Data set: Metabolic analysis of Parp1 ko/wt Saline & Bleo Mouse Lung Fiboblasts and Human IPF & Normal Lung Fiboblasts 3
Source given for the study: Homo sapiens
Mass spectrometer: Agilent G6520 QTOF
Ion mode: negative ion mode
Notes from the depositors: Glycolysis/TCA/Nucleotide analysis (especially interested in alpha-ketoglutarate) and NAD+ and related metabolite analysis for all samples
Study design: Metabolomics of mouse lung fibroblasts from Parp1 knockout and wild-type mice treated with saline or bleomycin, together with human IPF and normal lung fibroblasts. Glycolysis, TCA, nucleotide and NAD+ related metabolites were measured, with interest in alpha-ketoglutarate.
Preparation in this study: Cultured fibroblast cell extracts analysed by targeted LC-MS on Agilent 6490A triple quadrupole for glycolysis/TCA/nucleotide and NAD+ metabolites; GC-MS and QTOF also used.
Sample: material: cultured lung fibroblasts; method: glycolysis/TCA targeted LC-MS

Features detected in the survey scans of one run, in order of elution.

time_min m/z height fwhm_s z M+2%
33.86 117.018 4.9e2 9 - -
33.87 250.039 9.8e2 23 - -
33.87 599.097 5.5e2 33 - -
33.87 173.956 5.2e2 31 - -
33.87 712.477 5.1e2 7 - -
33.89 262.059 8.0e2 22 - -
33.89 276.048 6.8e2 18 - -
33.89 130.087 5.8e2 28 - -
33.91 325.014 9.0e2 10 - -
33.91 242.216 6.3e2 31 - -
33.92 142.020 6.0e2 10 - -
33.94 423.091 9.7e2 56 - -
33.94 994.025 8.0e2 57 - -
33.94 316.066 7.4e2 4 - -
33.94 330.915 6.5e2 19 - -
33.96 357.931 7.2e2 28 - -
33.96 322.965 5.2e2 13 - -
33.99 158.125 4.9e2 12 - -
34.01 223.019 7.6e2 37 - -
34.01 293.173 6.1e2 12 - -
34.02 725.513 5.8e2 11 - -
34.04 316.062 9.1e2 15 - -
34.04 199.168 9.0e2 21 - -
34.04 174.992 6.1e2 5 - -
34.06 197.807 6.6e2 54 - -
34.06 449.098 5.7e2 19 - -
34.06 1036.066 5.2e2 46 - -
34.06 1177.242 4.9e2 19 - -
34.07 151.051 6.9e2 7 - -
34.07 989.014 5.8e2 17 - -
34.07 962.995 5.6e2 60 - -
34.09 311.167 1.0e3 47 - -
34.09 176.895 7.4e2 10 - -
34.09 303.232 6.5e2 34 - -
34.09 277.044 5.6e2 11 - -
34.09 242.175 5.4e2 25 - -
34.09 279.231 4.9e2 8 - -
34.11 1034.995 9.8e2 10 - -
34.11 978.977 9.5e2 63 - -
34.11 305.019 9.3e2 15 - -
